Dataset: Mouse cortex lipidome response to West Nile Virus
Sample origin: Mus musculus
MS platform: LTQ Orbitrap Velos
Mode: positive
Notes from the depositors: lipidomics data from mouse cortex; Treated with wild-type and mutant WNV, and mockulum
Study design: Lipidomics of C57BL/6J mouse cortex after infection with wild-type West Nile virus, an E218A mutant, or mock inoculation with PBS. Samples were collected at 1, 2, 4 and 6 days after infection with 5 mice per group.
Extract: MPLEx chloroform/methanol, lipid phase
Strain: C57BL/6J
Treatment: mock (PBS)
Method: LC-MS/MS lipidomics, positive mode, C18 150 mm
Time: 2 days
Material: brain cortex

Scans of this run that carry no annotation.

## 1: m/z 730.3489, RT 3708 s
[peak 392.2684 / 1000; peak 712.6312 / 264; peak 339.3085 / 231; peak 364.2436 / 158; peak 390.4255 / 65; peak 367.3897 / 61; peak 392.9667 / 46; peak 711.7321 / 46; peak 675.2322 / 28; peak 184.0574 / 24; peak 418.2919 / 18; peak 713.4598 / 16; peak 353.4355 / 16; peak 669.5878 / 15; peak 340.7854 / 15; peak 420.4253 / 14; peak 352.3508 / 14; peak 389.2488 / 13; peak 334.1924 / 13; peak 448.5286 / 11; peak 694.8271 / 11]

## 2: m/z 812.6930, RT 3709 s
[peak 207.9974 / 1000; peak 184.0728 / 757; peak 632.6312 / 476; peak 605.5507 / 208; peak 284.2969 / 130; peak 627.5408 / 120; peak 120.9659 / 119; peak 185.0772 / 87; peak 764.4163 / 70; peak 575.1207 / 69; peak 302.3065 / 62; peak 298.9434 / 60; peak 98.9845 / 58; peak 98.0727 / 57; peak 478.8546 / 56; peak 269.3275 / 56; peak 505.4052 / 55; peak 274.8721 / 54; peak 662.8149 / 53; peak 374.9034 / 52; peak 409.1387 / 51; peak 226.2884 / 50; peak 420.3449 / 50; peak 140.1666 / 49; peak 179.1409 / 48; peak 129.0430 / 46; peak 117.8343 / 46]

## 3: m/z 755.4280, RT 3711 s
[peak 392.3008 / 1000; peak 737.5608 / 984; peak 695.6058 / 712; peak 614.5526 / 707; peak 736.5784 / 664; peak 393.3416 / 615; peak 711.4104 / 551; peak 696.5619 / 419; peak 697.5330 / 312; peak 613.6183 / 280; peak 738.5583 / 247; peak 712.5735 / 239; peak 657.4855 / 206; peak 364.3128 / 195; peak 574.6747 / 194; peak 365.3276 / 179; peak 691.7836 / 156; peak 394.3914 / 138; peak 363.3863 / 123; peak 592.5068 / 122; peak 692.7690 / 106; peak 572.6624 / 86; peak 391.3580 / 86; peak 390.3303 / 85; peak 536.1218 / 84; peak 362.6868 / 77; peak 667.6454 / 75; peak 571.7126 / 74]

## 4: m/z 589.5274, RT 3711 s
[peak 266.2279 / 1000; peak 571.5795 / 305; peak 267.2933 / 301; peak 572.5008 / 96; peak 573.5421 / 92; peak 341.2979 / 46; peak 351.3083 / 45; peak 558.5393 / 42; peak 500.4572 / 40; peak 543.9983 / 40; peak 517.6033 / 40; peak 293.2200 / 34; peak 347.3558 / 33; peak 529.4243 / 31]

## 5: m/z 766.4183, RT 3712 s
[peak 264.2681 / 1000; peak 184.0730 / 264; peak 668.4735 / 172; peak 625.5139 / 146; peak 252.2686 / 124; peak 282.2785 / 105; peak 339.2892 / 103; peak 95.0855 / 47; peak 121.1013 / 38; peak 340.3589 / 35; peak 604.6005 / 33; peak 164.0079 / 32; peak 327.1726 / 30; peak 106.8472 / 28; peak 109.1013 / 24; peak 93.0695 / 24; peak 119.0852 / 24; peak 594.2806 / 24; peak 146.9826 / 23; peak 186.0752 / 23; peak 618.5596 / 23; peak 123.1165 / 22; peak 328.1804 / 22; peak 486.0447 / 22; peak 329.7279 / 22; peak 744.8380 / 21; peak 114.9912 / 20; peak 567.9516 / 20]

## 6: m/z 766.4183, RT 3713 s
[peak 586.6422 / 1000; peak 264.2966 / 748; peak 619.5992 / 716; peak 723.5388 / 666; peak 668.4425 / 616; peak 641.6271 / 590; peak 184.0518 / 478; peak 748.7493 / 396; peak 620.6840 / 392; peak 628.0296 / 358; peak 642.6107 / 258; peak 185.0419 / 243; peak 604.6728 / 236; peak 749.5634 / 193; peak 708.8575 / 183; peak 748.0291 / 180; peak 692.3848 / 179; peak 703.5917 / 148; peak 625.6783 / 146; peak 643.6294 / 141; peak 479.3645 / 140; peak 729.9584 / 133; peak 616.4978 / 121; peak 481.4016 / 120; peak 602.6998 / 119; peak 585.8129 / 113; peak 443.2024 / 113; peak 428.4083 / 111]

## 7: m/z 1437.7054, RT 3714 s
[peak 1350.5363 / 1000; peak 811.4850 / 748; peak 1420.2303 / 737; peak 786.4410 / 637; peak 652.6510 / 531; peak 809.7721 / 519; peak 1378.0736 / 497; peak 1402.6940 / 491; peak 653.5620 / 473; peak 1139.3381 / 463; peak 627.6731 / 437; peak 785.6050 / 398; peak 810.7822 / 392; peak 1378.8191 / 326; peak 359.2339 / 294; peak 1077.9276 / 292; peak 926.9950 / 290; peak 668.4648 / 265; peak 835.7601 / 255; peak 1047.8409 / 244; peak 1278.8066 / 242; peak 657.3499 / 235; peak 1394.1541 / 232; peak 815.3987 / 231; peak 907.7635 / 227; peak 1314.1036 / 213; peak 1169.8785 / 212; peak 1241.7306 / 197]

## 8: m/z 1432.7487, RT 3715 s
[peak 1414.9880 / 1000; peak 781.6364 / 509; peak 1400.8749 / 390; peak 1373.9708 / 325; peak 782.4448 / 312; peak 1048.8912 / 298; peak 805.5503 / 283; peak 950.8289 / 283; peak 963.6149 / 279; peak 1357.8788 / 235; peak 780.9612 / 233; peak 1372.9674 / 229; peak 640.5257 / 223; peak 779.4810 / 216; peak 830.6655 / 207; peak 1415.8776 / 206; peak 1148.8256 / 201; peak 968.7865 / 188; peak 897.9509 / 181; peak 1413.9069 / 174; peak 1292.1562 / 162; peak 1387.0396 / 160; peak 936.4390 / 156; peak 1017.7979 / 152; peak 738.5162 / 149; peak 1313.2242 / 145; peak 798.3273 / 142; peak 1390.0361 / 142]

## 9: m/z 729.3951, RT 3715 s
[peak 712.2843 / 1000; peak 711.6523 / 482; peak 391.4219 / 396; peak 390.2987 / 251; peak 692.1410 / 139; peak 669.6775 / 110; peak 670.3885 / 89; peak 701.9186 / 88; peak 295.2029 / 80; peak 342.1048 / 59; peak 351.6785 / 56; peak 354.3416 / 51; peak 339.1404 / 50; peak 489.2336 / 46; peak 710.2134 / 36; peak 629.6799 / 35; peak 340.3376 / 35; peak 342.9185 / 34; peak 335.3603 / 33; peak 588.6503 / 30; peak 399.4095 / 26; peak 181.1963 / 26; peak 497.4926 / 25; peak 615.7655 / 24; peak 413.3442 / 19; peak 334.2209 / 17]

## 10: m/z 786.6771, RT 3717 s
[peak 624.6596 / 1000; peak 184.0089 / 366; peak 727.7050 / 95; peak 645.6498 / 87; peak 768.6526 / 73; peak 623.3545 / 37; peak 743.5938 / 36; peak 625.8158 / 29; peak 706.8585 / 21; peak 502.5023 / 21; peak 672.5227 / 19; peak 667.5989 / 18; peak 579.6843 / 18; peak 606.6099 / 18; peak 646.4418 / 16; peak 184.9959 / 16; peak 488.4012 / 13; peak 717.4353 / 13; peak 688.4459 / 11; peak 726.4259 / 11; peak 702.5867 / 11; peak 583.5941 / 11; peak 744.4379 / 11; peak 731.6035 / 10]

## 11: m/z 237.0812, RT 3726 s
[peak 195.0530 / 1000; peak 135.1265 / 110; peak 234.8553 / 96; peak 169.1479 / 86; peak 213.9711 / 58]

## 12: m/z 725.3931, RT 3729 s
[peak 351.2864 / 1000; peak 708.3499 / 424; peak 333.2956 / 235; peak 339.9525 / 216; peak 707.6400 / 86; peak 364.3414 / 33; peak 706.3594 / 28; peak 627.5892 / 18; peak 277.3352 / 11; peak 361.2437 / 10]

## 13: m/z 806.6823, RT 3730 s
[peak 626.6374 / 1000; peak 264.2260 / 404; peak 644.6654 / 376; peak 628.6576 / 103; peak 614.6997 / 37; peak 278.2771 / 30; peak 380.4474 / 14]

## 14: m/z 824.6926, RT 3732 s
[peak 765.6581 / 1000; peak 806.6343 / 649; peak 644.6650 / 274; peak 662.7593 / 272; peak 683.6293 / 169; peak 643.6385 / 124; peak 642.6819 / 86; peak 184.2106 / 71; peak 701.6035 / 67; peak 646.7313 / 55; peak 645.4960 / 50; peak 807.2664 / 46; peak 601.8774 / 33; peak 661.4487 / 32; peak 244.1236 / 31; peak 482.1882 / 31; peak 779.7423 / 30; peak 788.8491 / 29; peak 781.6268 / 29; peak 504.5312 / 27; peak 486.2968 / 26; peak 684.6647 / 25; peak 747.9160 / 24; peak 556.4550 / 24; peak 653.3430 / 24; peak 341.2779 / 23; peak 538.3069 / 22; peak 311.2995 / 22]

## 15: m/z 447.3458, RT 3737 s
[peak 294.3240 / 1000; peak 349.2592 / 705; peak 431.1911 / 688; peak 429.2574 / 522; peak 279.3381 / 241; peak 289.2477 / 223; peak 387.3394 / 203; peak 253.2789 / 157; peak 169.0280 / 141; peak 350.3640 / 137; peak 293.2282 / 133; peak 135.0867 / 110; peak 251.2110 / 94; peak 377.3225 / 68; peak 333.2038 / 41]

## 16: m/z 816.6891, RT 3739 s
[peak 183.9817 / 1000; peak 816.6846 / 959; peak 773.2798 / 403; peak 798.6639 / 375; peak 654.5950 / 270; peak 631.6410 / 170; peak 185.1001 / 148; peak 693.5846 / 134; peak 532.5889 / 91; peak 753.6906 / 81; peak 756.6816 / 80; peak 758.7562 / 79; peak 551.4283 / 73; peak 464.2238 / 73; peak 565.3610 / 71; peak 786.4369 / 69; peak 759.5446 / 66; peak 503.5864 / 50; peak 535.1711 / 50; peak 718.6417 / 50; peak 549.8682 / 48; peak 774.1030 / 35; peak 651.5231 / 32; peak 443.2929 / 29; peak 637.0088 / 25; peak 675.6237 / 25; peak 668.3093 / 24; peak 578.5969 / 23]

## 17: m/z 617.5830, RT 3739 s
[peak 617.5789 / 1000; peak 599.7006 / 543; peak 307.2690 / 454; peak 600.6285 / 203; peak 309.3127 / 183; peak 333.4023 / 166; peak 305.2336 / 125; peak 289.3172 / 118; peak 265.1899 / 113; peak 282.3225 / 94; peak 581.5908 / 83; peak 354.2353 / 57; peak 275.2462 / 55; peak 273.2053 / 46; peak 247.1940 / 43; peak 557.7603 / 37; peak 177.1958 / 37; peak 293.2841 / 37; peak 571.5944 / 35; peak 357.2877 / 32; peak 350.7436 / 31; peak 149.0796 / 31; peak 351.3820 / 30; peak 419.4622 / 30; peak 487.2017 / 27; peak 199.0269 / 27; peak 379.3119 / 25; peak 261.2690 / 25]

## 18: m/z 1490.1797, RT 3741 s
[peak 732.6124 / 1000; peak 758.6883 / 797; peak 863.5968 / 513; peak 1471.8148 / 449; peak 1432.1497 / 317; peak 420.2900 / 276; peak 980.9849 / 235; peak 831.2721 / 215; peak 617.8819 / 206; peak 1380.4462 / 191; peak 1348.9821 / 190; peak 856.6323 / 179; peak 1116.5903 / 174; peak 837.2950 / 172; peak 392.3348 / 169; peak 880.2891 / 166; peak 854.3695 / 166; peak 591.6402 / 158; peak 822.4258 / 153; peak 1429.5116 / 135; peak 1445.1790 / 129; peak 612.5169 / 127; peak 887.3986 / 127; peak 364.2287 / 123; peak 712.6935 / 121; peak 753.2853 / 113; peak 926.5917 / 109; peak 367.2967 / 106]

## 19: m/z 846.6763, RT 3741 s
[peak 184.0729 / 1000; peak 185.0766 / 204; peak 846.6780 / 125; peak 186.0773 / 77; peak 124.9995 / 32]

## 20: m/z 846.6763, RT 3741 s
[peak 184.0356 / 1000; peak 185.0564 / 356; peak 186.0935 / 116; peak 661.7820 / 95; peak 803.7787 / 45; peak 723.9053 / 44; peak 705.6613 / 39; peak 666.6641 / 37; peak 582.4712 / 32; peak 664.3926 / 31; peak 524.1642 / 31; peak 579.6488 / 25; peak 801.7382 / 25; peak 580.4626 / 25; peak 660.5355 / 25; peak 797.6274 / 24; peak 828.8999 / 23; peak 480.4025 / 23; peak 787.5576 / 23; peak 359.2343 / 21]

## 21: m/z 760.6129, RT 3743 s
[peak 393.2760 / 1000; peak 619.6501 / 958; peak 392.2791 / 942; peak 394.2982 / 601; peak 742.6125 / 537; peak 184.0161 / 494; peak 391.2778 / 459; peak 390.2834 / 350; peak 368.3128 / 255; peak 369.3305 / 245; peak 367.3271 / 146; peak 370.3455 / 102; peak 365.2225 / 101; peak 364.2706 / 76; peak 421.3185 / 71; peak 371.4519 / 64; peak 366.2791 / 63; peak 422.4185 / 60; peak 420.4512 / 47; peak 396.3445 / 33; peak 397.4394 / 24; peak 395.4073 / 19; peak 341.2983 / 17; peak 339.2912 / 16; peak 620.6600 / 16; peak 340.3577 / 15; peak 295.3388 / 12; peak 740.5330 / 11]

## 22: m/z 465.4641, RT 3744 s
[peak 411.3794 / 1000; peak 391.3405 / 159; peak 393.3511 / 49; peak 373.4559 / 44; peak 375.4496 / 19; peak 412.2330 / 19; peak 209.1712 / 18; peak 237.2448 / 15; peak 181.0414 / 14; peak 125.0548 / 14; peak 195.1679 / 13; peak 251.2121 / 13; peak 199.0833 / 12; peak 223.1477 / 12; peak 265.1959 / 11; peak 138.9664 / 11; peak 153.0779 / 11; peak 213.0835 / 11; peak 257.2579 / 10; peak 293.1754 / 10; peak 307.3336 / 10]

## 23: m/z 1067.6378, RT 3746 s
[peak 899.4520 / 1000; peak 955.5157 / 966; peak 843.3893 / 950; peak 787.3273 / 188; peak 1011.5788 / 180; peak 825.4593 / 35; peak 446.8148 / 34; peak 473.0640 / 34; peak 682.3168 / 32; peak 872.5742 / 30; peak 252.1644 / 29; peak 253.0553 / 28; peak 126.0288 / 28; peak 565.8510 / 28; peak 438.1915 / 27; peak 267.0325 / 25]

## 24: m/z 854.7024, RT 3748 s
[peak 838.3386 / 1000; peak 820.7883 / 975; peak 811.5157 / 741; peak 184.1677 / 515; peak 317.0302 / 318]

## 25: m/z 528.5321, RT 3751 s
[peak 511.5408 / 1000; peak 510.3819 / 860; peak 490.3319 / 810; peak 245.1210 / 595; peak 430.6541 / 579; peak 191.1157 / 486; peak 291.3424 / 472; peak 252.7924 / 357; peak 276.1432 / 274; peak 219.2629 / 250; peak 177.1093 / 220; peak 319.1416 / 182; peak 337.3812 / 168; peak 402.4425 / 100]

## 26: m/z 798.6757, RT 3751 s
[peak 184.0729 / 1000; peak 636.6281 / 217; peak 185.0766 / 113; peak 264.2680 / 70; peak 265.2711 / 57; peak 164.0087 / 40; peak 340.0057 / 30; peak 657.5072 / 27; peak 760.1877 / 23; peak 784.7130 / 22; peak 255.0408 / 22; peak 337.7809 / 21; peak 669.8372 / 21; peak 647.5331 / 21; peak 97.0836 / 20; peak 451.2130 / 20; peak 236.7449 / 20; peak 101.0075 / 20; peak 325.9565 / 19; peak 713.0255 / 18; peak 117.0724 / 18; peak 136.1056 / 16; peak 97.0993 / 16]

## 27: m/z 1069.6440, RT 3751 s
[peak 845.3965 / 1000; peak 844.3934 / 607; peak 788.3348 / 458; peak 901.4567 / 414; peak 789.3397 / 410; peak 957.5201 / 193; peak 900.4499 / 149; peak 733.2647 / 95; peak 843.3796 / 73; peak 656.6082 / 58; peak 225.7754 / 57; peak 534.3585 / 57; peak 189.1345 / 52; peak 216.8170 / 50; peak 607.1642 / 50; peak 486.9996 / 49; peak 207.7820 / 49; peak 105.0851 / 49; peak 194.0231 / 48; peak 555.1696 / 48; peak 695.3101 / 47; peak 109.8448 / 47; peak 192.0038 / 46; peak 114.0044 / 44]

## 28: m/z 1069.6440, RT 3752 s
[peak 1013.6300 / 1000; peak 1012.7866 / 212; peak 957.5632 / 186; peak 956.5797 / 48; peak 1014.3530 / 34; peak 1010.7441 / 22]

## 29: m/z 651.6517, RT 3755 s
[peak 634.5937 / 1000; peak 342.3265 / 809; peak 341.3130 / 388; peak 616.5510 / 192; peak 454.3078 / 192; peak 214.0747 / 189; peak 155.1472 / 184; peak 622.8246 / 161; peak 156.9960 / 160; peak 173.0744 / 159; peak 211.1137 / 156; peak 197.0813 / 151; peak 176.1921 / 149; peak 193.1711 / 149; peak 183.1222 / 148; peak 433.6580 / 145; peak 171.0355 / 136; peak 239.2442 / 123; peak 368.3215 / 112; peak 201.1384 / 111; peak 219.1168 / 110; peak 163.1532 / 108; peak 632.5875 / 106; peak 340.1338 / 98; peak 186.1217 / 97; peak 167.1576 / 93; peak 265.2497 / 92; peak 223.0749 / 91]

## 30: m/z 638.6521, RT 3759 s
[peak 620.6613 / 1000; peak 311.2628 / 463; peak 283.2756 / 455; peak 621.5883 / 290; peak 582.3662 / 288; peak 594.4767 / 141; peak 583.3040 / 97; peak 534.2267 / 81; peak 593.4384 / 77; peak 190.0908 / 70; peak 353.4211 / 67; peak 354.3328 / 67; peak 344.4221 / 63; peak 405.4283 / 62; peak 464.3634 / 53; peak 524.4305 / 44; peak 179.1526 / 37; peak 611.3577 / 35; peak 356.7729 / 33; peak 371.0800 / 25; peak 590.5508 / 25; peak 146.0747 / 19; peak 281.3528 / 17; peak 177.0234 / 17; peak 419.7041 / 14; peak 421.3946 / 11]

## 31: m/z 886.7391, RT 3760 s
[peak 264.2679 / 1000; peak 630.6182 / 363; peak 252.2678 / 154; peak 648.6252 / 135; peak 632.6320 / 103; peak 282.2760 / 95; peak 618.6199 / 89; peak 570.8755 / 58; peak 581.0407 / 55; peak 184.0714 / 54; peak 536.7704 / 53; peak 204.2418 / 52; peak 708.9978 / 51; peak 472.4375 / 51; peak 370.4424 / 48; peak 672.5329 / 48; peak 367.3247 / 47; peak 298.8899 / 47; peak 316.9998 / 45; peak 99.1141 / 45; peak 240.8608 / 42]

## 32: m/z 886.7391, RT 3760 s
[peak 810.7031 / 1000; peak 648.6708 / 156; peak 828.7323 / 136; peak 850.7689 / 63; peak 666.6978 / 55; peak 851.8357 / 35; peak 811.8193 / 27]

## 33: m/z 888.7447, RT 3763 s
[peak 812.6531 / 1000; peak 650.7739 / 223; peak 830.7168 / 177; peak 851.8632 / 133; peak 813.2806 / 94; peak 649.7205 / 73; peak 850.7841 / 57; peak 811.6331 / 53; peak 870.6084 / 40; peak 668.7830 / 39; peak 829.7966 / 32; peak 766.1791 / 31; peak 801.6036 / 30; peak 726.6459 / 24; peak 669.5664 / 24; peak 632.5212 / 22; peak 750.6611 / 21; peak 810.8131 / 18; peak 814.7396 / 17; peak 852.7478 / 17; peak 313.2469 / 15; peak 647.4600 / 15; peak 387.4033 / 14; peak 331.1805 / 13; peak 833.8779 / 12]

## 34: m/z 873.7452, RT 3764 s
[peak 184.0728 / 1000; peak 185.0766 / 285; peak 186.0772 / 181; peak 124.9995 / 35; peak 187.0805 / 16]

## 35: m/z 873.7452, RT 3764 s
[peak 873.7556 / 1000; peak 185.0529 / 159; peak 184.0807 / 122; peak 771.5454 / 115; peak 430.4384 / 110; peak 225.0021 / 104; peak 814.7789 / 101; peak 693.6305 / 97; peak 467.3713 / 96; peak 801.7561 / 94; peak 353.3308 / 85; peak 813.5902 / 81; peak 574.8031 / 78; peak 507.3554 / 65; peak 684.4556 / 62; peak 506.2720 / 58; peak 856.5966 / 54; peak 793.7047 / 50; peak 466.4247 / 49; peak 451.1865 / 45; peak 753.9496 / 44; peak 539.1807 / 39; peak 186.0831 / 38; peak 845.4629 / 34; peak 703.5421 / 30; peak 170.9299 / 25; peak 591.5096 / 24; peak 772.6143 / 22]

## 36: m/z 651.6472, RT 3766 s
[peak 633.7863 / 1000; peak 621.6893 / 217; peak 651.6462 / 182; peak 631.6993 / 47; peak 213.2423 / 36; peak 582.5866 / 33; peak 386.7500 / 31; peak 634.6682 / 28; peak 264.2247 / 28; peak 183.0889 / 25; peak 267.2955 / 24; peak 281.2717 / 24; peak 201.1463 / 23; peak 606.8768 / 23; peak 227.1413 / 21; peak 619.4708 / 20; peak 145.0708 / 19; peak 525.6353 / 19; peak 255.1852 / 19; peak 368.3741 / 17; peak 251.1474 / 16; peak 265.2598 / 15; peak 266.2819 / 15; peak 635.5314 / 15; peak 239.2353 / 13; peak 210.2583 / 13; peak 155.1030 / 13; peak 428.6964 / 13]

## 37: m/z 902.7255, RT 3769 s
[peak 844.8242 / 1000; peak 884.8190 / 693; peak 885.7064 / 361; peak 845.4805 / 331; peak 846.6469 / 315; peak 811.9362 / 250; peak 810.9084 / 232; peak 449.3617 / 189; peak 562.9551 / 178; peak 867.0488 / 170; peak 789.2069 / 149; peak 509.6070 / 125; peak 686.5983 / 116; peak 729.9396 / 115; peak 790.3467 / 111; peak 576.2603 / 92; peak 897.6608 / 91; peak 821.6884 / 86; peak 826.5010 / 85; peak 695.0764 / 76; peak 858.7710 / 72; peak 565.1981 / 71; peak 785.3099 / 61; peak 829.0175 / 59; peak 831.7657 / 52; peak 649.7885 / 52; peak 848.6940 / 50; peak 717.7363 / 49]

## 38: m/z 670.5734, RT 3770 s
[peak 652.6137 / 1000; peak 653.5266 / 260; peak 607.6639 / 155; peak 625.6627 / 132; peak 384.6864 / 79; peak 572.6692 / 63; peak 634.5673 / 53; peak 636.6512 / 52; peak 268.3048 / 49; peak 329.2541 / 47; peak 610.7632 / 45; peak 483.4362 / 42; peak 432.3125 / 39; peak 459.3588 / 36; peak 353.2426 / 35; peak 316.1475 / 33; peak 439.4742 / 32; peak 635.3533 / 31; peak 237.1587 / 30; peak 153.1535 / 29; peak 295.3218 / 29; peak 487.3992 / 25; peak 409.1737 / 23; peak 283.1229 / 22; peak 588.5200 / 21; peak 385.4724 / 17; peak 541.4137 / 17; peak 215.1566 / 17]

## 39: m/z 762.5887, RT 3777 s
[peak 184.0447 / 1000; peak 745.6841 / 361; peak 610.5491 / 239; peak 621.6585 / 199; peak 567.3494 / 175; peak 706.1320 / 165; peak 643.7260 / 158; peak 620.8484 / 143; peak 450.2118 / 137; peak 744.8563 / 136; peak 481.6895 / 135; peak 322.2847 / 128; peak 480.0720 / 124; peak 498.2513 / 107; peak 672.7811 / 106; peak 497.3358 / 103; peak 510.3488 / 96; peak 294.2902 / 93; peak 565.9647 / 91; peak 393.2899 / 85; peak 296.3712 / 84; peak 368.1126 / 81; peak 343.2771 / 77; peak 579.4586 / 76; peak 434.3660 / 68; peak 639.5917 / 66; peak 433.2950 / 65; peak 298.1161 / 61]

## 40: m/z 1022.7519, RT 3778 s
[peak 963.2535 / 1000; peak 1004.0872 / 484; peak 966.8795 / 469; peak 1000.1925 / 431; peak 430.8586 / 325; peak 899.6362 / 325; peak 417.2733 / 315; peak 893.4641 / 251; peak 884.1162 / 241; peak 639.5254 / 237; peak 675.7677 / 229; peak 316.3355 / 216; peak 977.0436 / 209; peak 803.5839 / 188; peak 671.7180 / 184; peak 372.2087 / 181; peak 508.0849 / 177; peak 558.6007 / 176; peak 526.4613 / 175; peak 727.5923 / 174; peak 683.6192 / 171; peak 697.6378 / 169; peak 696.5254 / 168; peak 367.0001 / 167; peak 991.5851 / 157; peak 418.4632 / 151; peak 985.7927 / 149; peak 330.9232 / 148]

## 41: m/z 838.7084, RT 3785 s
[peak 184.0729 / 1000; peak 291.2871 / 735; peak 655.6185 / 723; peak 290.2838 / 654; peak 779.6086 / 306; peak 207.9980 / 203; peak 146.9813 / 180; peak 292.2885 / 165; peak 658.6342 / 144; peak 654.6174 / 140; peak 653.5401 / 123; peak 279.2875 / 93; peak 264.2679 / 88; peak 309.2935 / 85; peak 631.5522 / 76; peak 660.6470 / 70; peak 265.2737 / 67; peak 289.8163 / 57; peak 717.2953 / 55; peak 124.9988 / 53; peak 672.3093 / 52; peak 363.2371 / 50; peak 164.0992 / 50; peak 304.7260 / 42; peak 108.1135 / 40]

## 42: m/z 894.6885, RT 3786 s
[peak 184.0041 / 1000; peak 835.6799 / 192; peak 834.6422 / 100; peak 608.5013 / 80; peak 860.7615 / 67; peak 711.7314 / 62; peak 876.7535 / 54; peak 520.5471 / 24; peak 687.7638 / 21; peak 753.7653 / 20; peak 590.5792 / 19; peak 852.7817 / 15; peak 812.6782 / 15; peak 609.1506 / 14; peak 357.3452 / 14; peak 816.7153 / 14; peak 807.8442 / 13; peak 527.1287 / 12; peak 544.7798 / 12; peak 208.0113 / 11; peak 877.8695 / 11; peak 330.1967 / 11; peak 809.5021 / 11]

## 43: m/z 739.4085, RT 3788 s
[peak 722.6228 / 1000; peak 721.7667 / 946; peak 558.7338 / 722; peak 459.4813 / 467; peak 714.6896 / 432; peak 366.4282 / 405; peak 476.4434 / 392; peak 253.2082 / 388; peak 347.2321 / 377; peak 365.4149 / 355; peak 451.5358 / 352; peak 619.7867 / 307; peak 453.4940 / 304; peak 480.3530 / 288; peak 729.6964 / 265; peak 343.3038 / 245; peak 666.5662 / 243; peak 271.1047 / 207; peak 720.7588 / 203; peak 483.5688 / 200; peak 310.2808 / 179; peak 413.1673 / 168; peak 559.6708 / 165; peak 628.3110 / 161; peak 680.7001 / 158; peak 292.2487 / 157; peak 551.7734 / 154; peak 339.8109 / 152]

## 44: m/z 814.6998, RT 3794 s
[peak 796.6978 / 1000; peak 634.7538 / 103; peak 673.5951 / 102; peak 629.6365 / 94; peak 771.5415 / 76; peak 652.6903 / 38; peak 184.0316 / 36; peak 633.6759 / 30; peak 716.4917 / 22; peak 632.7488 / 15; peak 691.6074 / 15; peak 797.8567 / 10]

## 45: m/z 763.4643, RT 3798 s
[peak 746.7494 / 1000; peak 607.6846 / 539; peak 602.7956 / 428; peak 507.4566 / 284; peak 184.0404 / 260; peak 360.1140 / 238; peak 623.6766 / 233; peak 355.1121 / 159; peak 396.3413 / 123; peak 289.1139 / 115; peak 555.3640 / 73; peak 353.0842 / 68; peak 488.3135 / 60; peak 411.1904 / 52]

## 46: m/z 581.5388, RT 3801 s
[peak 525.1415 / 1000; peak 545.5826 / 294; peak 526.0512 / 220; peak 152.0788 / 75; peak 455.2941 / 71; peak 532.2822 / 33; peak 453.7197 / 23; peak 239.0298 / 22]

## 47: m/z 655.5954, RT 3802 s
[peak 655.5922 / 1000; peak 637.4720 / 414; peak 371.2440 / 208; peak 311.1104 / 193; peak 341.3567 / 148; peak 267.2657 / 125; peak 387.4034 / 111; peak 385.3739 / 100; peak 215.2303 / 93; peak 145.1681 / 91; peak 203.0775 / 80; peak 233.1276 / 77; peak 297.3127 / 75; peak 211.0935 / 65; peak 268.9748 / 61; peak 159.0584 / 56; peak 325.2830 / 56; peak 353.2362 / 54; peak 335.3185 / 47; peak 187.1171 / 47; peak 447.4163 / 44; peak 175.1398 / 44; peak 314.3376 / 44; peak 251.2729 / 43; peak 287.2115 / 43; peak 355.3153 / 41; peak 199.1097 / 41; peak 171.0885 / 41]

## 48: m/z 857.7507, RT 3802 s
[peak 184.0727 / 1000; peak 185.0751 / 141; peak 207.9977 / 118; peak 146.9793 / 78; peak 673.5133 / 72; peak 175.1116 / 59; peak 638.1658 / 59; peak 99.1038 / 58; peak 419.8744 / 57; peak 172.1305 / 51; peak 563.2101 / 51]

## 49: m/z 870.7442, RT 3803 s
[peak 794.7063 / 1000; peak 812.6725 / 509; peak 183.9655 / 225; peak 632.6266 / 138; peak 650.6436 / 65; peak 813.4033 / 14; peak 795.7056 / 13; peak 814.2483 / 11; peak 614.7378 / 10; peak 608.5433 / 10]

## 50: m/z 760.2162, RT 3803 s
[peak 184.0728 / 1000; peak 299.0608 / 308; peak 281.0503 / 270; peak 149.0444 / 261; peak 221.0835 / 181; peak 417.0335 / 181; peak 301.0578 / 150; peak 359.0273 / 140; peak 283.0474 / 138; peak 355.0688 / 137; peak 361.0249 / 134; peak 300.0615 / 128; peak 415.0352 / 124; peak 341.0166 / 117; peak 357.0660 / 114; peak 282.0507 / 106; peak 431.0856 / 99; peak 225.0423 / 94; peak 360.0277 / 82; peak 416.0361 / 81; peak 343.0145 / 81; peak 356.0692 / 75; peak 239.0940 / 75; peak 429.0879 / 73; peak 342.0169 / 65; peak 167.0549 / 52; peak 505.1042 / 52; peak 222.0841 / 47]

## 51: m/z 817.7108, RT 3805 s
[peak 184.0102 / 1000; peak 799.7197 / 125; peak 719.6161 / 26; peak 757.5986 / 12]
